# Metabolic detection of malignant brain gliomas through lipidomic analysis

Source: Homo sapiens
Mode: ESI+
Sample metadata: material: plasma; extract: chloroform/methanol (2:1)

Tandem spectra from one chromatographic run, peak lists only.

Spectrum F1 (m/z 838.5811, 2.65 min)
838.5800	11.4
222.0893	1.2
185.0772	3.6
184.0734	100.0
125.0001	9.2
104.1075	1.7
86.0971	15.1
60.0816	3.4

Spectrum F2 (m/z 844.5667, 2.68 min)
844.5672	66.6
786.4990	7.4
785.4929	22.9
662.5052	21.9
661.5008	95.9
660.4957	2.0
436.2552	1.5
185.0768	4.7
184.0735	100.0
147.0481	1.8
146.9817	9.1
125.0001	13.3
104.1074	1.5
87.1004	1.5
86.0971	53.3
71.0738	4.5
71.0502	1.5
60.0816	4.3

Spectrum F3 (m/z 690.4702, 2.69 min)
690.4697	20.0
631.3685	1.3
507.3607	3.9
395.3173	1.1
185.0773	3.9
184.0734	100.0
125.0001	9.4
104.1076	1.9
86.0971	21.9
71.0733	1.3
60.0816	3.8
59.0608	1.6

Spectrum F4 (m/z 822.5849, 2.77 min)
822.5833	11.0
772.5491	1.0
704.4869	1.3
186.0780	1.1
185.0772	5.6
184.0734	100.0
125.0000	9.8
104.1075	2.5
87.1001	1.1
86.0970	16.9
71.0735	1.3
60.0816	3.4

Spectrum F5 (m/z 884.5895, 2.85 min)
827.5387	3.7
826.5355	12.6
185.0768	4.1
184.0733	100.0
147.0473	2.3
125.0001	8.2
104.1075	1.9
95.0163	1.7
89.0604	2.0
86.0970	15.1

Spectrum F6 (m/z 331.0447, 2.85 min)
331.0446	100.0
305.0656	29.9
287.0549	82.7
269.0443	25.2
261.0756	10.9
243.0651	39.6
225.0543	55.8
217.0855	6.4
200.0226	6.3
199.0755	18.3
181.0648	8.3
172.0282	6.4
164.0229	8.7
146.0122	6.2
142.0174	7.1
125.1076	8.9
72.9604	6.6
56.9656	35.9

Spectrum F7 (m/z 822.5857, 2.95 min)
822.5858	10.4
650.4401	3.2
185.0770	3.6
184.0734	100.0
125.0001	8.6
104.1075	1.5
86.0971	16.1
60.0816	3.1

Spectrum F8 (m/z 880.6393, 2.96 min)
823.5831	2.5
822.5827	6.6
185.0773	5.6
184.0734	100.0
147.0473	4.1
125.0001	11.3
104.1075	2.3
95.0163	1.9
89.0602	2.4
86.0970	18.0

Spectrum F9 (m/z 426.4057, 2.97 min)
382.3709	1.9
371.2534	4.5
370.2501	20.2
355.2259	3.7
321.2437	2.3
315.1923	2.2
314.1872	12.0
299.1647	5.6
258.1248	3.3
243.1017	5.9
184.0737	1.6
101.0602	1.6
95.0860	1.7
88.1126	4.1
59.0612	100.0
57.0707	3.1

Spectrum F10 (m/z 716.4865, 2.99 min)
716.4863	18.4
185.0764	3.7
184.0735	100.0
125.0002	9.1
104.1072	1.5
86.0971	17.4
60.0816	4.1
59.0612	2.8

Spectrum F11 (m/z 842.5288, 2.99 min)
842.5305	8.9
185.0772	4.4
184.0734	100.0
147.0472	1.9
125.0001	10.0
104.1074	1.8
95.0163	1.8
86.0970	17.4
77.0060	1.2
60.0816	3.6
59.0611	1.5

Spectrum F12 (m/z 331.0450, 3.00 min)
331.0448	100.0
305.0658	32.0
287.0551	82.0
269.0444	25.2
261.0755	11.6
243.0651	42.1
225.0545	55.2
217.0860	7.3
201.0546	6.9
199.0755	16.5
181.0647	9.9
164.0229	9.7
146.0123	6.5
144.0333	7.1
142.0176	8.2
125.1076	10.3
109.9917	6.8
56.9656	36.4

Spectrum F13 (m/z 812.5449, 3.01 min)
812.5425	11.2
795.5349	1.8
794.5324	4.9
185.0769	2.5
184.0734	100.0
125.0001	10.0
104.1076	1.8
86.0970	17.5
71.0737	1.4
60.0816	4.0

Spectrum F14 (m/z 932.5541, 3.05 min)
932.5551	10.7
185.0773	4.7
184.0735	100.0
147.0474	3.0
125.0001	9.9
104.1074	1.6
95.0163	2.5
89.0601	3.5
86.0971	21.2
77.0058	1.7
71.0736	2.5

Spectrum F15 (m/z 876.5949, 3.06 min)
185.0772	6.0
184.0735	100.0
147.0476	2.4
125.0002	10.2
104.1075	2.5
95.0165	2.2
87.1004	1.5
86.0971	17.7

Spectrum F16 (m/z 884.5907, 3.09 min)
884.5891	2.1
827.5408	3.6
826.5334	13.6
790.5640	1.6
772.5457	1.1
185.0770	5.2
184.0734	100.0
147.0471	1.1
125.0000	9.1
104.1077	2.0
95.0163	1.1
89.0603	1.3
87.1004	1.0
86.0971	18.0
71.0735	1.3

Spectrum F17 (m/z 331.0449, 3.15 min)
331.0448	100.0
305.0657	28.3
287.0551	78.8
269.0442	23.6
261.0757	9.4
243.0650	43.2
225.0545	46.0
199.0753	17.0
181.0648	7.7
172.0280	6.4
164.0230	8.3
146.0123	5.8
144.0333	5.8
142.0175	7.4
125.1075	8.7
109.9916	5.8
72.9604	6.1
56.9656	31.5

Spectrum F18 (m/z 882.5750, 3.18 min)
882.5741	2.0
825.5232	3.7
824.5182	13.1
800.5151	1.0
185.0769	4.2
184.0734	100.0
147.0472	1.6
125.0000	9.0
104.1075	2.5
95.0162	1.1
86.0970	17.5
71.0738	1.4

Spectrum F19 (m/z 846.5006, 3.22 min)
846.4933	24.4
788.4254	2.2
787.4269	6.7
664.4332	2.2
663.4362	8.8
628.4609	7.5
627.4598	28.6
185.0770	5.1
184.0735	100.0
147.0473	2.8
146.9820	10.2
125.0000	10.9
95.0165	1.8
89.0604	1.8
86.0971	36.4
71.0738	3.7
67.0551	1.8
60.0816	3.4

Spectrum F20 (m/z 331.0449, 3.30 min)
331.0448	100.0
305.0655	30.4
287.0551	81.0
269.0443	24.4
261.0757	10.4
243.0653	45.5
225.0546	55.9
217.0860	8.0
201.0548	6.7
199.0757	18.1
181.0647	10.5
172.0280	6.9
164.0229	9.0
146.0123	6.9
142.0177	9.1
125.1077	9.1
109.9918	6.4
56.9656	35.9

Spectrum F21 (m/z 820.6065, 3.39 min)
820.5967	2.4
803.5959	2.1
802.5966	6.9
785.5897	2.1
784.5859	6.4
185.0768	3.9
184.0734	100.0
125.0000	10.2
104.1075	2.7
86.0971	16.7
71.0735	1.3
60.0816	3.5

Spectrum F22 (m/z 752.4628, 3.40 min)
752.4613	14.9
185.0772	4.0
184.0734	100.0
125.0001	9.8
104.1075	1.5
86.0970	18.8
71.0734	1.2
60.0816	3.7
59.0612	2.1

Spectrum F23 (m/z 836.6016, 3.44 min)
836.6013	10.1
804.5727	1.2
704.4830	2.1
185.0768	3.4
184.0733	100.0
125.0000	9.7
104.1074	1.7
86.0970	18.9
71.0737	1.2
60.0816	3.7

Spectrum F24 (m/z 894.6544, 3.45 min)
837.6009	3.1
836.6019	12.1
185.0770	4.1
184.0733	100.0
147.0470	1.3
125.0000	9.6
104.1075	1.8
95.0164	1.4
89.0603	1.5
86.0970	17.2
71.0736	1.3

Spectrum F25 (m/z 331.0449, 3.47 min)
331.0447	100.0
305.0656	27.9
287.0549	78.9
269.0440	25.4
261.0754	11.0
243.0650	44.7
225.0544	49.1
201.0547	6.3
199.0754	16.9
197.0598	6.0
181.0648	8.3
172.0279	6.3
164.0230	8.5
142.0174	7.7
125.1075	9.0
109.9915	6.5
72.9603	6.5
56.9656	36.8

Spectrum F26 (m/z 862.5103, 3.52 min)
862.5005	10.1
643.4915	1.9
185.0770	3.0
184.0734	100.0
125.0000	10.6
104.1076	1.5
98.9848	1.0
86.0970	20.0
71.0737	1.1
60.0816	3.2

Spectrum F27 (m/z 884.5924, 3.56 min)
884.5814	3.1
827.5396	3.8
826.5355	13.7
701.5306	3.1
629.4794	1.9
185.0767	4.1
184.0733	100.0
147.0471	1.9
146.9816	1.3
125.0000	8.9
104.1075	2.0
89.0602	1.7
86.0970	20.6
71.0737	2.1

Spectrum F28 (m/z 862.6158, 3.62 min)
862.6113	5.4
830.5814	1.1
730.5008	1.2
643.4914	1.8
220.1779	1.0
219.1741	5.2
185.0768	4.1
184.0734	100.0
147.0472	1.5
125.0001	10.0
104.1075	1.7
95.0168	1.1
89.0603	1.4
86.0971	19.3
71.0737	1.7
60.0816	3.8

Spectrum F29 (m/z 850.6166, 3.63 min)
850.6205	10.9
800.5823	1.1
732.5186	1.1
678.4695	2.6
185.0770	3.4
184.0734	100.0
125.0001	9.7
104.1074	2.4
86.0970	18.1
71.0737	1.3
60.0816	3.0

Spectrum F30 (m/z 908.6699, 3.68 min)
851.6210	2.6
850.6168	11.2
225.0426	1.3
185.0769	4.8
184.0733	100.0
147.0467	2.3
133.0862	1.2
125.0000	9.5
104.1075	1.9
95.0163	2.8
89.0603	2.1
86.0970	15.8
77.0062	1.3
71.0735	1.0

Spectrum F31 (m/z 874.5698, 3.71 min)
874.5644	9.4
815.4752	2.5
691.5253	1.8
690.5351	4.0
655.4887	2.7
225.0435	1.4
185.0775	5.6
184.0736	100.0
147.0470	1.8
146.9818	1.7
125.0001	10.0
104.1076	2.9
95.0163	2.5
89.0603	1.9
86.0971	25.0
77.0061	1.4
71.0739	2.6

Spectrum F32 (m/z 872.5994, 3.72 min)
872.5930	17.9
814.5464	2.6
813.5255	5.2
690.5352	7.5
689.5320	23.3
688.5184	2.6
186.0781	1.5
185.0770	6.1
184.0734	100.0
147.0474	2.2
146.9820	2.6
125.0000	9.7
104.1074	1.6
95.0164	2.6
89.0602	2.6
87.0999	1.4
86.0971	26.2
71.0736	2.3

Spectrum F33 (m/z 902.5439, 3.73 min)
902.5401	12.6
844.5622	1.1
843.5583	1.3
185.0770	4.4
184.0734	100.0
147.0471	2.2
133.0858	1.2
125.0000	9.5
104.1075	1.4
98.9848	1.2
95.0164	2.2
89.0602	2.2
86.0971	17.7
77.0061	1.2
71.0736	1.5

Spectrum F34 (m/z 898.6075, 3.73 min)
898.5945	1.2
841.5563	4.3
840.5516	14.7
804.5731	1.3
185.0770	3.3
184.0734	100.0
147.0472	2.1
125.0001	8.9
104.1075	1.7
95.0165	1.9
89.0604	1.8
86.0971	16.9
77.0061	1.2
71.0737	1.2

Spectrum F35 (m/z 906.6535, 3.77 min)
849.6046	5.9
848.6012	20.0
185.0769	4.1
184.0734	100.0
147.0471	1.2
125.0000	9.2
104.1074	2.1
95.0164	1.1
89.0604	1.4
86.0970	16.3

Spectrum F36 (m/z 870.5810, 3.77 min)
870.5763	25.6
834.5938	1.9
812.5135	1.9
811.5081	4.7
688.5201	4.6
687.5170	18.5
517.3893	1.2
185.0773	3.8
184.0734	100.0
147.0470	1.5
146.9819	3.1
125.0001	7.8
104.1071	1.7
89.0600	1.3
86.0971	22.4
71.0736	1.9

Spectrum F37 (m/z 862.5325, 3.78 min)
862.5257	8.4
826.5576	2.5
803.4591	1.8
767.4835	2.3
644.4940	3.7
643.4906	13.1
219.1741	2.8
185.0773	3.5
184.0734	100.0
147.0471	1.7
146.9820	4.2
125.0000	10.4
104.1074	1.9
95.0165	1.7
89.0603	2.0
86.0971	24.2
71.0737	1.9
60.0816	3.3

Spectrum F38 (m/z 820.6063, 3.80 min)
820.5967	3.6
803.6010	2.1
802.5945	6.4
785.5911	1.3
784.5848	4.5
185.0771	5.3
184.0734	100.0
125.0001	10.0
104.1075	2.6
86.0971	18.1
71.0738	1.3
60.0816	4.1

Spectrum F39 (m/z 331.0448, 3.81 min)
331.0448	100.0
305.0658	28.8
287.0551	83.3
269.0445	25.4
261.0761	7.9
243.0653	46.9
225.0546	52.3
217.0865	7.0
201.0548	7.9
199.0757	16.7
181.0647	8.0
172.0283	7.4
164.0229	8.8
144.0334	7.2
142.0175	8.7
125.1076	8.0
72.9605	6.6
56.9656	39.5

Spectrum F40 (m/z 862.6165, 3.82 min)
862.6083	4.9
767.4789	1.1
679.4770	1.3
644.4941	1.7
643.4894	5.0
219.1740	2.4
185.0769	4.6
184.0734	100.0
147.0474	1.7
146.9819	2.5
133.0863	1.5
125.0000	11.2
104.1076	1.8
95.0164	1.4
89.0602	2.7
86.0970	20.6
71.0736	1.9
60.0816	3.4

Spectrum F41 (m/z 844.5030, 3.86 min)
844.5098	4.4
779.5407	1.2
661.4721	1.1
186.0777	1.8
185.0769	8.7
184.0734	100.0
125.0000	11.3
104.1073	1.8
95.0163	1.2
89.0603	1.1
87.1004	1.6
86.0970	19.4
71.0737	1.5
60.0816	4.0

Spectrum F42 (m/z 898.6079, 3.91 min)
841.5589	3.2
840.5536	10.7
804.5773	1.1
772.5580	1.0
715.5479	1.6
704.4847	3.5
185.0768	3.8
184.0734	100.0
147.0475	1.9
125.0001	8.0
104.1074	1.6
95.0166	1.5
89.0603	1.5
86.0971	16.1
71.0736	1.4

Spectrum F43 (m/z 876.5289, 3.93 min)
876.5242	11.0
657.5065	1.2
185.0770	4.2
184.0734	100.0
147.0472	1.1
125.0001	9.7
104.1075	1.8
98.9847	1.1
89.0603	1.0
86.0971	19.1
71.0737	1.4

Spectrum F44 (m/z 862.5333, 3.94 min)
862.5281	18.6
826.5579	5.7
804.5574	3.2
803.4705	2.9
767.4818	4.6
726.4693	3.5
679.4886	4.7
644.4922	5.9
643.4907	21.6
543.4015	4.6
185.0774	4.3
184.0734	100.0
146.9819	8.7
125.0001	8.3
95.0166	2.6
86.0970	29.0
71.0738	3.2
60.0816	3.1

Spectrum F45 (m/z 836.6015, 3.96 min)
836.6039	5.4
786.5602	1.4
653.4757	1.4
651.4429	1.6
650.4393	9.5
185.0772	4.5
184.0734	100.0
147.0473	1.3
125.0001	10.2
104.1078	1.5
98.9847	1.1
95.0163	1.1
89.0601	1.2
86.0970	18.8
71.0735	1.3
60.0816	3.5
59.0612	1.6

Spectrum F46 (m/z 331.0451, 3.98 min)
331.0447	100.0
305.0656	27.2
287.0550	72.3
269.0443	21.3
261.0757	10.0
243.0651	39.0
225.0545	45.5
217.0858	7.1
213.0553	5.4
201.0548	5.5
199.0754	14.7
181.0645	6.3
164.0232	8.4
144.0330	5.2
142.0176	7.0
125.1075	8.8
109.9918	5.2
56.9656	31.0

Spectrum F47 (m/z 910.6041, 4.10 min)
853.5538	7.0
852.5515	21.9
185.0770	4.1
184.0734	100.0
125.0001	9.7
104.1075	1.6
95.0164	1.1
86.0971	17.2
71.0737	1.3

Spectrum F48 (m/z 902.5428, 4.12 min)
902.5380	9.8
866.5612	1.1
844.5010	3.5
185.0770	5.1
184.0734	100.0
147.0472	1.0
125.0001	10.9
104.1075	1.3
95.0165	1.2
86.0971	17.1
71.0737	1.5

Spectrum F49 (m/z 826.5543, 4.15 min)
826.5577	13.8
809.5874	2.4
808.5839	8.1
807.5694	1.1
768.4852	2.0
767.4835	6.6
644.4929	6.0
643.4898	20.4
186.0779	1.8
185.0767	4.9
184.0733	100.0
146.9818	3.6
125.0000	10.0
104.1075	2.2
87.1002	1.7
86.0970	24.3
71.0737	2.4
60.0815	3.8

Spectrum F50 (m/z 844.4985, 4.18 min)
844.4968	8.5
661.4741	1.5
185.0770	5.1
184.0734	100.0
125.0000	11.2
104.1074	1.8
87.1002	1.0
86.0970	18.9
71.0736	1.4
60.0816	3.6

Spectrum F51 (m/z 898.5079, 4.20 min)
898.5046	34.4
862.5345	3.4
840.5700	4.0
839.4334	11.4
679.4647	3.5
644.4928	8.2
643.4904	36.3
611.4665	5.7
185.0772	4.8
184.0733	100.0
147.0468	3.1
146.9818	15.8
125.0001	10.5
104.1073	2.4
95.0165	3.5
89.0602	3.3
86.0970	36.0
71.0737	4.0

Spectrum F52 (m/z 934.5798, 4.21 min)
877.5306	7.6
876.5272	24.2
185.0772	3.1
184.0733	100.0
147.0475	1.2
125.0000	9.1
104.1074	1.9
98.9844	1.1
89.0604	1.2
86.0970	17.7
71.0736	1.2

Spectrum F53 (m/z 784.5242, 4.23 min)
784.5247	10.1
185.0768	5.7
184.0734	100.0
125.0000	10.4
104.1074	1.4
87.1003	1.1
86.0970	17.1
71.0738	1.1
60.0816	3.7

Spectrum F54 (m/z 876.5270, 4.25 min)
876.5278	14.2
185.0769	2.8
184.0733	100.0
125.0000	10.0
104.1074	1.3
86.0970	15.3
71.0736	1.2

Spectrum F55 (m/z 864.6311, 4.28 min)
864.6418	10.6
832.6145	1.1
796.5490	1.8
732.5165	2.1
613.4882	1.1
185.0769	3.4
184.0734	100.0
146.9816	1.1
125.0000	8.6
104.1075	2.1
86.0970	19.7
71.0731	1.4
60.0810	2.8

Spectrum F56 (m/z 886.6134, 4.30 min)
886.6252	18.9
828.5522	3.0
827.5427	6.7
704.5502	6.4
703.5493	20.6
185.0763	5.5
184.0734	100.0
147.0475	1.4
146.9820	2.6
124.9999	11.0
104.1077	2.4
95.0167	2.7
89.0603	1.1
86.0971	28.9
81.0706	1.3
71.0738	2.5

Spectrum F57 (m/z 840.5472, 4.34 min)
840.5569	13.4
657.5014	1.7
185.0771	3.1
184.0735	100.0
125.0001	9.8
104.1075	1.9
86.0971	18.4
71.0737	1.5
60.0816	3.4

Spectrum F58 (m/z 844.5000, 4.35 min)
844.4983	9.3
772.5486	1.8
185.0770	4.4
184.0734	100.0
125.0001	10.3
104.1076	1.9
98.9845	1.1
86.0971	19.9
71.0738	1.3
60.0816	3.2

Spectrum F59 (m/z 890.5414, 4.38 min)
890.5421	13.9
671.5226	1.8
198.0891	1.3
185.0770	4.3
184.0734	100.0
125.0001	9.6
104.1076	2.3
86.0971	19.3
71.0736	1.4

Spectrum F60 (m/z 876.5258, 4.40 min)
876.5294	18.4
657.5059	2.3
185.0769	3.1
184.0734	100.0
125.0001	11.3
104.1076	1.5
86.0971	20.3
71.0737	1.3

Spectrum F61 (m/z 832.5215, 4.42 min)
832.5186	26.5
774.5728	3.1
773.5548	4.0
773.4358	9.3
756.5544	2.7
737.4652	2.0
614.4814	7.5
613.4801	37.1
185.0770	9.1
184.0734	100.0
146.9818	14.6
125.0001	8.8
87.1001	2.0
86.0970	30.4
81.0705	2.4
71.0737	3.6
67.0548	2.2
60.0816	3.3

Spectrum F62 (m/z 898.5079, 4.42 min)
898.5063	74.1
862.5295	3.4
840.5787	4.0
840.4338	3.6
839.4336	14.5
803.4574	3.2
767.4861	4.4
679.4706	6.5
644.4938	19.4
643.4907	73.4
629.4757	3.5
185.0771	5.9
184.0734	100.0
146.9818	22.3
125.0000	10.9
86.0970	50.5
71.0737	6.3
67.0550	3.2

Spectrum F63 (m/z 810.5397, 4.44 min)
810.5410	14.5
185.0770	2.4
184.0733	100.0
125.0000	8.9
104.1075	1.3
86.0970	14.6
60.0816	3.0

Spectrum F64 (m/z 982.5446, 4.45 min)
982.5472	25.9
185.0767	3.2
184.0733	100.0
125.0000	11.8
104.1075	2.0
98.9846	1.9
86.0970	19.8
71.0737	1.8

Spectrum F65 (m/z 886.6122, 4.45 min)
886.6234	22.8
828.5562	3.9
827.5458	7.4
704.5517	8.5
703.5487	28.6
668.5054	1.2
667.4870	2.7
185.0767	5.9
184.0734	100.0
146.9818	4.3
125.0000	9.4
109.1009	1.3
104.1068	1.6
95.0160	1.0
87.0996	1.2
86.0970	27.4
81.0698	1.1
71.0730	3.0

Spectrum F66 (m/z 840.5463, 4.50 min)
840.5538	9.2
822.5651	1.6
185.0767	2.8
184.0734	100.0
125.0000	10.8
104.1074	1.8
98.9847	1.0
86.0970	20.0
71.0737	1.2
60.0816	3.9

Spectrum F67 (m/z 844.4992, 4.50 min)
844.4969	10.9
785.4684	1.2
661.4691	1.5
186.0777	1.4
185.0767	6.1
184.0733	100.0
146.9821	1.0
125.0000	9.6
104.1075	2.1
87.1002	1.3
86.0970	21.1
71.0737	1.7
60.0816	3.9

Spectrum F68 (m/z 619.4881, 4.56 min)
619.4915	100.0
546.8309	0.9
404.9991	0.9
340.2560	4.0
339.2505	51.9
184.0742	1.0
145.0665	0.9
88.1128	3.4
81.0705	1.2
60.0646	1.3
59.0612	85.3

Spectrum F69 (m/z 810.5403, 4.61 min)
810.5404	11.7
185.0768	3.1
184.0733	100.0
125.0000	10.1
104.1076	1.5
86.0970	18.5
71.0736	1.2
60.0816	3.4

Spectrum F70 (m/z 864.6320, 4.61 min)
864.6360	10.5
832.6102	1.2
678.4684	2.1
185.0772	2.8
184.0733	100.0
125.0000	9.2
104.1074	1.6
86.0970	18.2
71.0737	1.5
60.0816	2.9

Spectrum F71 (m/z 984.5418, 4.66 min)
984.5461	21.4
185.0771	5.0
184.0734	100.0
125.0001	13.0
104.1074	1.4
98.9846	1.8
87.1000	1.1
86.0971	20.7
71.0736	2.3

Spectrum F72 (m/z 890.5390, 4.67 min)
890.5428	13.2
854.5746	1.2
672.5258	1.1
671.5222	4.0
185.0772	3.3
184.0734	100.0
146.9816	1.2
125.0001	9.0
104.1073	1.5
98.9847	1.1
86.0970	19.5
71.0738	2.0

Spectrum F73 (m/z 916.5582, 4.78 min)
916.5588	13.3
881.5820	1.0
880.5827	2.4
848.5488	1.5
185.0772	3.0
184.0734	100.0
125.0000	9.7
104.1075	1.5
98.9846	1.2
86.0970	17.6
71.0737	1.6

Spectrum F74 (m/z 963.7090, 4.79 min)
494.3538	14.3
493.3501	100.0
349.2347	12.8
327.2531	17.2
185.0767	4.1
184.0734	52.1
147.0473	1.1
127.1119	10.7
125.0002	8.1
109.1016	2.5
95.0163	3.0
89.0602	1.2
86.0971	10.9
